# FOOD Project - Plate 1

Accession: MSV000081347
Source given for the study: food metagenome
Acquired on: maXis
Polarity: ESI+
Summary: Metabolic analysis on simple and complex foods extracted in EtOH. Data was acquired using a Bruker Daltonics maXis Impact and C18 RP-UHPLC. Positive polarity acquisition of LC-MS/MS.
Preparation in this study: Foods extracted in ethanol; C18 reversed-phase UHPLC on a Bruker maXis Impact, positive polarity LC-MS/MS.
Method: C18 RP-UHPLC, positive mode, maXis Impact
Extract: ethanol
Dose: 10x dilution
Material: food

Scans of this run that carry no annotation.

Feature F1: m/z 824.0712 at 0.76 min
Intense [>20%] | 644.017, 203.053
Moderate [5-20%] | 645.010, 205.067
Faint [<5%] | 622.038, 204.053

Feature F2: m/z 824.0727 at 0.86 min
Intense [>20%] | 644.009, 203.054
Moderate [5-20%] | 645.023, 205.068, 204.060, 203.012

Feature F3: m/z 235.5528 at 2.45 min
Intense [>20%] | 163.040, 135.045
Moderate [5-20%] | 231.017, 213.010, 187.027, 185.013, 179.021, 164.042, 161.013, 145.027, 143.002, 124.992, 117.035, 89.040
Faint [<5%] | 205.039, 203.024, 189.004, 169.020, 167.004, 157.019, 152.986, 151.009

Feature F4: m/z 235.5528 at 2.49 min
Intense [>20%] | 163.040, 145.029, 135.044
Moderate [5-20%] | 231.019, 203.026, 187.028, 185.013, 179.024, 164.044, 161.014, 143.003, 124.992, 117.035, 89.038
Faint [<5%] | 218.996, 213.009, 207.015, 189.010, 170.999, 169.018, 146.033, 107.051

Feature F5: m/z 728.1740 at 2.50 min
Intense [>20%] | 377.085, 163.040
Moderate [5-20%] | 378.087, 374.078, 355.104
Faint [<5%] | 585.112, 411.062, 215.052, 164.043

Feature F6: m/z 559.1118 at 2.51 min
Intense [>20%] | 163.040
Moderate [5-20%] | 410.024, 409.022, 377.085, 164.044, 145.030
Faint [<5%] | 427.032, 378.989, 373.002, 363.016, 345.006, 330.990, 135.044

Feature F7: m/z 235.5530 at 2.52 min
Intense [>20%] | 163.040, 145.030, 135.045, 124.993
Moderate [5-20%] | 231.016, 213.005, 203.022, 187.028, 185.013, 179.023, 170.997, 164.042, 161.011, 143.004, 136.047, 117.035, 107.050, 89.040
Faint [<5%] | 207.016, 163.010, 135.020, 127.001

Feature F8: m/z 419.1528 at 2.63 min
Intense [>20%] | 419.152, 317.084
Moderate [5-20%] | 318.088, 229.070, 191.040, 165.016
Faint [<5%] | 213.140, 163.039, 151.039, 147.042, 123.045

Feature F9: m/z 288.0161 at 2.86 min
Intense [>20%] | 147.044, 139.040, 123.045
Moderate [5-20%] | 207.065, 189.054, 179.070, 165.055, 161.060, 143.051, 119.050
Faint [<5%] | 177.054, 140.043, 133.062, 115.055, 111.044, 95.051

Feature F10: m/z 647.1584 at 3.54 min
Intense [>20%] | 647.155, 429.251, 331.100, 282.181, 217.118, 169.099
Moderate [5-20%] | 645.358, 644.014, 430.253, 402.258, 401.257, 364.184, 358.204, 339.047, 338.037, 332.101, 317.058, 283.183, 264.173, 211.146, 183.149, 141.103

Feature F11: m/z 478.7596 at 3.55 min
Intense [>20%] | 317.065, 297.114, 265.089, 137.060, 86.099
Moderate [5-20%] | 401.142, 363.200, 318.073, 285.110, 266.088, 259.101, 235.106, 138.065, 129.105, 122.037, 120.082, 84.083
Faint [<5%] | 221.060, 207.115, 203.161, 172.144, 136.076

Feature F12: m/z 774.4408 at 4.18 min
Intense [>20%] | 774.439, 477.271, 445.246, 417.252, 330.203, 298.176, 185.094
Moderate [5-20%] | 446.244, 358.217, 346.178, 331.206, 299.180, 280.168, 245.130, 233.153, 215.136, 211.141, 199.108, 183.148, 171.114, 157.098, 86.098

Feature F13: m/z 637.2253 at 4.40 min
Intense [>20%] | 637.225, 440.146
Moderate [5-20%] | 441.148
Faint [<5%] | 622.024

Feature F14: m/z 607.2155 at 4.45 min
Intense [>20%] | 607.216, 410.135
Moderate [5-20%] | 411.134, 167.070

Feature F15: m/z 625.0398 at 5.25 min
Intense [>20%] | 622.029
Moderate [5-20%] | 623.033, 540.006
Faint [<5%] | 558.017, 477.990

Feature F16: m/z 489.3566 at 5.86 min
Intense [>20%] | 205.159, 201.165, 184.074, 147.117, 104.109
Moderate [5-20%] | 453.340, 407.331, 219.175, 189.167, 187.147, 159.117, 125.002
Faint [<5%] | 425.342, 309.236, 206.161, 203.179, 202.166, 145.101, 133.102, 131.086, 119.087, 86.097

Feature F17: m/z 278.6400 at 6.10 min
Intense [>20%] | 184.074, 172.953, 154.943, 131.003, 125.000, 104.108
Moderate [5-20%] | 258.041, 246.992, 240.100, 228.981, 216.977, 198.969, 190.962, 180.960, 166.065, 162.949, 149.012, 139.035, 136.926, 118.923, 112.992, 86.098

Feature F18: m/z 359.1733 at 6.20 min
Intense [>20%] | 337.208, 311.065, 156.038, 149.012, 131.003
Moderate [5-20%] | 359.174, 278.145, 228.055, 219.019, 209.034, 203.022, 201.007, 191.024, 189.007, 177.007, 171.001, 167.024, 158.995, 147.032, 98.978, 97.030, 81.073

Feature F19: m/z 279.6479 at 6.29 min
Intense [>20%] | 240.099, 216.979, 190.965, 184.074, 172.953, 154.942, 136.931, 125.000, 104.108, 86.098
Moderate [5-20%] | 228.978, 210.967, 198.968, 181.028, 180.957, 162.947, 149.014, 146.998, 139.032, 131.003, 112.993, 98.985

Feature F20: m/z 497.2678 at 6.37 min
Intense [>20%] | 473.198, 457.234, 337.274
Moderate [5-20%] | 475.207, 474.198, 458.236, 439.220, 338.280, 337.207, 313.277, 195.004, 176.992, 120.968
Faint [<5%] | 455.191, 377.267, 335.261, 228.983, 184.073, 164.009, 135.119

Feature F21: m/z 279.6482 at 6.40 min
Intense [>20%] | 216.978, 198.969, 184.074, 180.958, 125.001, 112.992, 104.108
Moderate [5-20%] | 258.040, 228.980, 210.969, 190.963, 185.076, 172.952, 163.015, 162.949, 154.943, 149.013, 139.032, 136.932, 131.002, 118.922, 86.098

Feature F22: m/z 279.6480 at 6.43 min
Intense [>20%] | 198.968, 184.075, 149.013, 136.931, 131.002, 125.001, 112.992, 104.108
Moderate [5-20%] | 228.979, 217.985, 216.978, 210.968, 190.963, 185.075, 180.957, 172.952, 163.018, 162.949, 154.941, 139.031, 98.985, 86.099

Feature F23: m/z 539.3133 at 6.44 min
Intense [>20%] | 537.304
Moderate [5-20%] | 483.247, 146.984, 104.108
Faint [<5%] | 539.311, 449.198, 337.274, 184.075

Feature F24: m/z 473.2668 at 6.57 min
Intense [>20%] | 433.234, 313.274
Moderate [5-20%] | 467.208, 449.202, 434.237, 425.341, 415.226, 353.270, 314.277, 195.004, 146.000
Faint [<5%] | 471.186, 364.964, 308.948, 176.994, 120.967

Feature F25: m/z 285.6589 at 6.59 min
Intense [>20%] | 228.981, 216.980, 184.074, 180.959, 172.952, 136.932, 131.002, 104.108
Moderate [5-20%] | 254.998, 244.027, 210.970, 198.969, 190.960, 162.949, 154.941, 149.012, 139.031, 125.002, 118.921, 112.991, 98.985, 86.098

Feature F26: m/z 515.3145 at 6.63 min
Intense [>20%] | 459.249, 313.271, 146.983, 104.109
Moderate [5-20%] | 460.256, 198.969, 184.074, 164.994, 86.098
Faint [<5%] | 459.183, 415.230

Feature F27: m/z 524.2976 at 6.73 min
Intense [>20%] | 522.357, 184.074
Moderate [5-20%] | 339.289, 185.076, 104.108
Faint [<5%] | 504.346, 463.220, 340.293, 258.108, 125.001, 98.985, 86.098

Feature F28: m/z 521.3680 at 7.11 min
Intense [>20%] | 184.074
Moderate [5-20%] | 342.309, 341.304, 339.289, 267.269, 265.254
Faint [<5%] | 285.280, 266.259, 247.243, 185.079, 125.000, 121.101, 109.100, 104.110, 97.103, 95.087, 86.096

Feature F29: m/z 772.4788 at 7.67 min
Intense [>20%] | 631.459, 614.452, 613.448, 351.215, 337.273, 278.182, 277.180, 184.075
Moderate [5-20%] | 772.473, 754.460, 632.464, 615.454, 320.220, 306.279, 249.184, 185.077, 137.061

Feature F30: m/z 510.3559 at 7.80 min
Intense [>20%] | 370.339, 369.335
Moderate [5-20%] | 338.340
Faint [<5%] | 339.342, 295.306, 142.025, 98.985, 80.949

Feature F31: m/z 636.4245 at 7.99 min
Intense [>20%] | 496.411, 495.405
Moderate [5-20%] | 618.416, 497.414, 257.174, 239.238, 226.181, 208.169, 147.118, 95.087
Faint [<5%] | 619.415, 589.305, 380.189, 362.163, 313.273, 201.145, 165.128, 135.005, 123.115, 81.070

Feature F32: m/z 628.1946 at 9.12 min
Intense [>20%] | 371.101, 359.027, 357.068, 356.072, 355.071, 300.061, 299.062, 285.010, 225.043, 223.064
Moderate [5-20%] | 429.086, 373.089, 372.102, 360.025, 301.061, 297.084, 286.009, 281.053, 267.001, 224.066, 167.056, 91.059

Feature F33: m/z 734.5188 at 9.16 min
Intense [>20%] | 734.519
Faint [<5%] | 591.486, 480.306, 184.075

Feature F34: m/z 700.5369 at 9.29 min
Intense [>20%] | 520.476, 502.462, 262.254, 248.237
Moderate [5-20%] | 682.522, 521.479, 504.479, 503.462, 490.464, 280.264, 263.256, 258.243, 250.252, 249.241, 245.232, 219.210, 177.090
Faint [<5%] | 266.248, 161.130

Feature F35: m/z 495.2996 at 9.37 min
Intense [>20%] | 495.301
Moderate [5-20%] | 494.566
Faint [<5%] | 495.577

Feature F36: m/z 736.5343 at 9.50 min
Intense [>20%] | 736.534
Faint [<5%] | 736.285

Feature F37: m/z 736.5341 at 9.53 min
Intense [>20%] | 736.534
Faint [<5%] | 482.310

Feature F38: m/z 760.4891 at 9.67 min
Intense [>20%] | 760.489, 717.445, 620.477, 619.469, 598.490, 597.489, 164.008, 120.966
Moderate [5-20%] | 718.453, 621.473, 439.220, 184.073, 182.019, 165.010, 145.998
Faint [<5%] | 719.478, 637.482, 599.496, 597.386, 455.219, 437.207, 95.088

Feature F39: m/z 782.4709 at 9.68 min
Intense [>20%] | 782.471, 184.074
Moderate [5-20%] | 502.228, 439.221, 437.208, 323.197, 185.991, 185.077
Faint [<5%] | 543.086, 504.246, 325.207, 167.980

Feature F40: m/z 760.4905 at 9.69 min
Intense [>20%] | 760.487, 717.451, 620.472, 619.469, 597.487, 164.009, 120.967
Moderate [5-20%] | 719.459, 718.448, 621.481, 598.493, 184.074, 145.998
Faint [<5%] | 637.468, 599.504, 439.227, 437.205, 182.021, 165.011, 147.116, 138.979, 121.102

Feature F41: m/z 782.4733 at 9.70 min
Intense [>20%] | 782.472, 184.074
Moderate [5-20%] | 721.529, 720.533, 504.247, 502.230, 437.207, 325.213, 185.991, 185.077, 167.979
Faint [<5%] | 779.552, 440.222, 439.218, 323.195

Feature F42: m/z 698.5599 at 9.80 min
Intense [>20%] | 263.255, 262.253
Moderate [5-20%] | 680.545, 560.477, 559.469, 519.494, 518.492, 280.262, 264.264, 261.225, 250.252

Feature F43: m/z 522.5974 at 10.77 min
Intense [>20%] | 522.599
Moderate [5-20%] | 381.328

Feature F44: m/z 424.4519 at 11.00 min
Intense [>20%] | 424.451
Moderate [5-20%] | 228.232, 200.201
Faint [<5%] | 256.260
